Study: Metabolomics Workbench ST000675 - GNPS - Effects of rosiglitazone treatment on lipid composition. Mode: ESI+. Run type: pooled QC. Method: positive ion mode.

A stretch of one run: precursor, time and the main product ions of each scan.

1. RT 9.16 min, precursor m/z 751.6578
(59.0632 12.0),(229.1131 0.7),(437.3764 1.2),(439.3666 0.9),(439.3857 1.1),(452.3799 2.5),(454.3954 0.9),(465.3932 1.9),(478.3865 1.0),(495.3556 1.0),(519.4444 4.8),(521.4553 1.0),(528.4805 1.4),(545.4277 0.7),(545.4567 1.4),(545.4755 1.0),(547.4655 3.0),(550.4741 2.1),(551.5111 1.0),(552.5045 1.4),(577.5184 1.1),(751.6512 100.0)

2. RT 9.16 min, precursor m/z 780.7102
(88.1136 37.1),(495.4407 2.1),(507.4041 1.9),(521.4601 5.0),(523.4731 7.6),(549.4870 15.6),(577.5189 43.6),(745.6129 1.4),(780.7023 100.0)

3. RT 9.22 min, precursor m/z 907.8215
(261.2253 6.5),(277.2184 11.7),(573.4913 8.0),(574.4939 15.5),(576.5090 4.6),(577.5204 58.4),(578.5255 100.0),(579.5350 6.5),(580.5380 7.5),(589.4827 25.4),(590.4866 49.5),(599.5084 9.9),(600.5068 23.5),(605.4809 5.8),(606.4825 15.6),(615.5007 35.8),(616.5037 76.2),(633.5134 5.9),(634.5153 16.0),(732.6168 5.2),(748.6247 5.8),(772.6470 4.6),(838.7374 10.9),(854.7303 29.3),(856.7479 71.3),(872.7443 76.0),(889.7674 30.1),(890.7568 5.6)

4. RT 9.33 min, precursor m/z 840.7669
(313.2747 3.6),(518.4328 3.9),(519.4322 5.1),(520.4442 4.9),(521.4532 9.6),(523.4713 20.6),(524.4758 8.5),(525.4800 9.0),(549.4880 100.0),(551.5034 90.1),(552.5057 3.8),(553.5101 5.2),(565.4863 5.7),(566.4835 22.2),(567.4902 25.9),(577.5197 10.3),(579.5333 3.9),(594.5162 5.2),(595.5173 7.9),(805.7294 12.8),(823.7335 22.8)

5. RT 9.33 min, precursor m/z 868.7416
(88.1133 4.4),(548.4771 3.2),(549.4852 17.8),(550.4907 43.1),(551.4976 59.3),(552.5075 37.8),(553.5102 36.0),(575.5038 22.6),(576.5068 71.2),(577.5121 100.0),(578.5234 48.4),(579.5248 72.6),(594.5187 4.4),(595.5203 3.6),(605.5385 3.9),(833.7500 43.9),(851.7614 30.1)

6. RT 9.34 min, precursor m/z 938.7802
(88.1134 0.9),(277.2171 0.8),(309.2233 0.8),(313.2691 0.9),(575.5027 3.3),(577.5191 6.0),(589.4836 1.3),(591.4996 3.6),(593.5126 2.7),(601.5177 5.0),(603.5276 1.4),(605.5352 1.3),(615.5008 1.0),(617.5104 3.8),(619.5283 2.9),(621.4830 0.8),(621.5468 1.1),(623.4968 3.4),(625.5222 3.6),(627.5324 1.7),(637.5496 0.8),(639.4941 5.6),(641.5131 3.2),(665.5128 8.0),(903.7451 11.2),(920.7430 1.0),(921.7515 18.5),(938.7751 100.0)

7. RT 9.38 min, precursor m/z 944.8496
(599.5002 9.9),(601.5159 12.3),(603.5387 4.3),(617.5106 4.3),(627.5331 20.2),(629.5541 15.5),(891.7902 3.3),(909.7890 100.0),(927.7965 10.2)

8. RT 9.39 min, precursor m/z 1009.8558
(88.1151 9.8),(349.2665 4.9),(857.7709 11.4),(919.7376 15.8),(924.7621 100.0),(932.7460 23.8),(932.7958 7.9),(949.7265 8.0),(949.7766 12.0),(958.7960 46.3),(974.7808 6.1),(1009.8661 86.8)

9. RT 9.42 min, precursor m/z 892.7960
(313.2734 3.1),(573.4877 7.1),(575.5030 66.8),(576.5062 6.5),(577.5176 74.0),(578.5240 3.5),(579.5263 3.8),(591.5001 4.1),(592.5020 8.7),(593.5067 12.5),(601.5186 95.4),(603.5343 47.0),(605.5461 4.5),(618.5170 8.6),(619.5233 16.7),(621.5351 3.2),(839.7484 9.8),(857.7583 100.0),(875.7680 15.9),(892.7906 56.5)

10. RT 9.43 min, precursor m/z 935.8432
(88.1137 13.3),(261.2204 8.6),(277.2162 15.7),(278.2218 7.9),(339.2908 5.2),(534.4180 4.5),(590.4853 7.2),(599.5054 12.8),(600.5079 25.1),(601.5186 13.2),(602.5220 27.5),(603.5357 8.6),(604.5389 19.3),(605.5512 50.1),(606.5530 92.3),(615.4988 38.7),(616.5023 69.6),(617.5144 30.5),(618.5195 58.6),(643.5240 5.5),(644.5358 11.6),(800.6865 13.8),(817.7205 5.4),(866.7659 14.2),(882.7618 37.2),(884.7814 96.2),(900.7723 100.0),(917.8027 35.9)

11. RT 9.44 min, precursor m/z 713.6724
(411.3465 6.6),(412.3518 10.1),(439.3794 55.1),(440.3827 100.0),(467.4075 21.6),(468.4135 51.7),(495.4419 17.1),(496.4454 39.8),(523.4728 16.3),(524.4767 57.4),(551.5043 10.2),(552.5082 41.8),(580.5392 12.3)

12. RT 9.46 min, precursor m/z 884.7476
(88.1124 10.7),(339.2873 3.2),(573.4873 93.1),(575.5026 100.0),(585.4462 4.0),(587.4705 5.5),(599.5052 12.5),(600.5093 4.8),(601.5181 41.3),(602.5211 10.1),(611.4702 6.7),(613.4868 3.8),(625.5201 7.0),(849.6901 7.0),(866.7701 11.9),(867.7035 44.4)

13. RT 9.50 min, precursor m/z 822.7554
(74.0986 5.0),(75.1003 1.4),(88.1160 0.7),(102.1286 22.0),(465.3853 0.8),(523.4500 0.9),(523.4742 1.4),(523.5371 0.9),(549.4510 1.5),(549.4816 3.5),(551.4809 1.2),(551.5129 1.6),(563.4976 3.2),(563.5200 3.2),(577.5285 3.8),(787.7602 1.1),(804.7839 0.7),(805.6679 3.2),(805.7697 2.8),(805.7875 1.4),(822.7505 100.0)

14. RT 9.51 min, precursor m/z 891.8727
(279.2330 4.4),(575.5038 7.3),(576.5074 13.6),(577.5204 35.6),(578.5231 64.9),(590.4875 4.2),(591.4995 37.3),(592.5024 69.2),(593.5142 5.5),(594.5181 10.5),(603.5353 5.0),(604.5391 11.5),(617.5145 50.6),(618.5179 100.0),(620.5323 4.0),(874.7573 51.0)

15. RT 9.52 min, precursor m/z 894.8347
(575.4982 4.1),(577.5185 100.0),(579.5275 3.7),(603.5337 61.5),(605.5457 4.1),(621.5357 4.3),(859.7726 24.7),(877.7823 15.5)

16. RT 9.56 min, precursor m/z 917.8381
(577.5178 3.3),(578.5235 4.7),(601.5225 6.4),(602.5228 16.0),(603.5352 27.9),(604.5385 52.5),(615.4994 6.6),(616.5021 13.7),(617.5150 55.0),(618.5179 100.0),(619.5309 12.5),(620.5328 23.3),(644.5321 5.1),(900.7740 44.4)

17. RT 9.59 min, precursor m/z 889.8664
(88.1142 17.7),(89.1181 4.5),(116.1440 15.1),(313.2747 4.3),(572.4749 4.6),(574.4832 4.9),(575.5056 16.7),(576.5056 38.4),(577.5195 35.5),(578.5205 58.6),(588.4713 5.1),(589.4845 12.2),(590.4802 35.5),(591.5044 4.8),(592.5020 18.6),(598.4926 8.2),(601.5105 10.6),(602.5171 17.8),(604.5400 5.3),(615.4979 26.3),(616.5005 54.2),(617.5134 9.6),(618.5161 15.1),(784.7500 8.1),(854.7263 42.9),(871.7238 6.9),(872.7415 100.0),(889.8636 54.1)

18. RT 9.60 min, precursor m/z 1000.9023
(88.1142 3.5),(100.1101 1.1),(102.1292 10.5),(495.3950 0.9),(495.4245 1.1),(571.4714 0.7),(573.4722 1.0),(597.4927 1.7),(599.5013 2.4),(605.5417 1.0),(701.5871 0.5),(703.3939 1.1),(853.7104 1.1),(853.7297 2.5),(870.7550 1.2),(881.7198 3.3),(965.8274 2.5),(983.7846 0.9),(997.6359 0.9),(1000.8895 100.0)

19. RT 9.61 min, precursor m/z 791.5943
(261.2215 5.2),(491.4089 29.6),(492.4135 46.4),(493.4253 57.5),(494.4285 85.3),(495.4406 28.0),(496.4440 42.7),(517.4254 56.1),(518.4287 100.0),(519.4386 19.7),(520.4440 34.6),(521.4553 5.9),(522.4593 10.9),(545.4573 19.7),(546.4602 42.1),(547.4733 9.0),(548.4759 20.4),(573.4880 24.6),(574.4913 64.5),(575.5023 38.5),(576.5063 93.0),(578.5219 9.1),(601.5188 10.3),(602.5217 36.7),(603.5332 6.3),(604.5377 20.6),(756.6592 9.5),(774.6674 37.2)

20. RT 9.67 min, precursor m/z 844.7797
(261.2221 4.7),(262.2255 4.6),(263.2353 4.2),(543.4429 5.0),(544.4459 16.2),(545.4547 44.6),(546.4607 85.6),(547.4645 100.0),(548.4763 56.5),(549.4796 55.8),(571.4722 10.8),(572.4766 38.1),(573.4808 51.6),(574.4922 5.5),(575.4941 6.8),(597.4896 6.0),(598.4934 23.0),(599.4971 41.3),(600.5082 41.9),(601.5109 56.3),(627.5293 3.4),(809.6921 15.0),(826.6965 3.6),(827.7032 89.4)

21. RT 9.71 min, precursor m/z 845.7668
(261.2224 3.2),(262.2271 4.3),(263.2338 3.9),(544.4454 6.9),(545.4505 21.1),(546.4596 44.8),(547.4663 73.8),(548.4724 89.4),(549.4802 58.1),(550.4825 43.7),(571.4694 5.3),(572.4771 13.0),(573.4818 28.0),(574.4873 33.2),(575.5007 7.5),(576.5043 9.0),(577.5168 7.0),(589.4860 5.9),(597.4897 3.6),(598.4901 17.3),(599.4954 41.5),(600.5002 47.2),(601.5114 19.3),(602.5158 21.3),(628.5338 4.5),(810.6990 12.9),(827.7012 5.6),(828.7094 100.0)

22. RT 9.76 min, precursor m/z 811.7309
(88.1139 100.0),(89.1127 11.4),(89.1205 7.9),(184.0701 5.4),(495.4391 6.7),(523.4689 25.3),(524.4698 6.9),(529.5154 18.5),(547.5182 9.4),(551.5038 24.3),(552.5125 81.0),(579.5289 12.1),(579.5546 9.7),(580.5403 79.0),(794.7175 14.1)

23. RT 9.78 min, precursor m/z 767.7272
(465.3958 3.6),(466.3978 6.8),(467.4092 29.9),(468.4134 55.4),(493.4254 55.8),(494.4285 100.0),(495.4421 10.7),(496.4438 31.2),(521.4572 29.9),(522.4606 61.8),(523.4715 8.9),(524.4772 18.8),(549.4872 23.5),(550.4908 61.5),(551.5040 4.7),(552.5064 13.5),(577.5193 18.2),(578.5227 61.6),(606.5515 4.3),(750.6666 3.5)

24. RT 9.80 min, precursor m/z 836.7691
(88.1139 17.9),(439.3430 1.3),(520.4514 1.0),(522.4464 1.0),(523.4668 4.5),(549.4864 3.2),(551.5015 6.1),(563.4651 4.6),(577.5201 29.1),(579.5359 3.9),(605.5447 8.6),(819.7100 3.6),(836.7582 100.0)

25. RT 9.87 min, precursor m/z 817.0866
(69.0732 7.3),(263.2386 3.6),(405.3023 4.4),(516.5175 55.0),(517.4202 63.7),(517.5270 10.0),(519.4157 25.1),(519.4429 100.0),(521.4606 62.1),(523.4840 25.2),(534.5270 63.6),(543.4188 23.1),(543.4312 5.1),(543.4613 15.4),(545.4590 73.8),(547.4643 29.8),(549.5015 15.5),(551.4877 20.7),(573.4855 42.2),(575.5054 55.4),(577.5309 47.6),(578.5479 5.3),(593.5436 5.4),(599.5149 94.3),(601.5038 16.2),(603.5381 21.6),(799.6954 6.2),(799.7174 18.7)

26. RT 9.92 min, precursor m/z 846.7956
(261.2213 5.2),(262.2255 4.6),(263.2350 3.9),(545.4579 10.3),(546.4603 30.6),(547.4686 57.6),(548.4764 82.6),(549.4809 100.0),(550.4919 46.6),(551.4955 49.8),(571.4742 9.0),(572.4771 32.4),(573.4826 54.8),(574.4927 50.1),(575.4958 60.7),(576.5060 9.1),(577.5103 10.7),(599.5041 10.7),(600.5082 45.7),(601.5116 64.6),(602.5234 12.1),(603.5263 15.2),(811.7074 15.2),(828.7148 3.2),(829.7206 78.9)

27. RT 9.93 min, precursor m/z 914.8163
(88.1137 19.1),(601.5223 4.0),(603.5345 57.7),(615.5013 3.6),(897.7533 11.0),(914.8068 100.0)

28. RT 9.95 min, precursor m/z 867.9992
(88.1136 31.8),(89.1164 6.2),(116.1441 100.0),(117.1474 26.4),(509.4418 12.1),(523.4855 3.1),(535.4756 3.1),(547.4877 12.6),(551.4760 9.5),(551.5125 31.5),(552.5081 15.8),(563.5311 6.4),(568.4957 3.2),(575.4982 16.1),(576.4966 6.2),(577.5162 16.1),(579.5385 9.7),(580.4963 12.9),(580.5235 16.2),(592.5141 6.5),(593.5090 9.8),(594.5093 23.8),(594.5272 54.0),(850.7263 31.3),(850.7628 69.6)

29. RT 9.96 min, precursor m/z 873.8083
(261.2208 4.3),(262.2244 4.4),(263.2329 4.0),(572.4750 7.7),(573.4825 29.1),(574.4888 60.7),(575.4953 94.2),(576.5015 97.3),(577.5100 61.2),(578.5125 44.0),(597.4866 5.1),(598.4913 25.5),(599.4958 58.4),(600.5002 65.3),(601.5104 36.5),(602.5134 37.5),(603.5284 4.4),(604.5308 4.0),(838.7259 14.7),(855.7351 6.6),(856.7392 100.0)

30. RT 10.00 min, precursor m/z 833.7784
(533.4570 17.8),(534.4599 33.9),(535.4736 58.8),(536.4764 100.0),(537.4899 19.7),(538.4911 32.4),(545.4550 4.4),(546.4594 10.3),(547.4730 16.5),(548.4762 29.2),(549.4915 6.0),(550.4932 9.5),(559.4741 24.2),(560.4752 54.2),(561.4908 31.2),(562.4916 72.7),(564.5078 8.5),(573.4907 36.1),(574.4946 81.6),(575.5058 23.9),(576.5063 50.6),(587.5085 13.0),(588.5058 30.4),(590.5190 11.0),(601.5222 5.3),(602.5266 14.6),(798.7059 6.2),(816.7144 36.9)
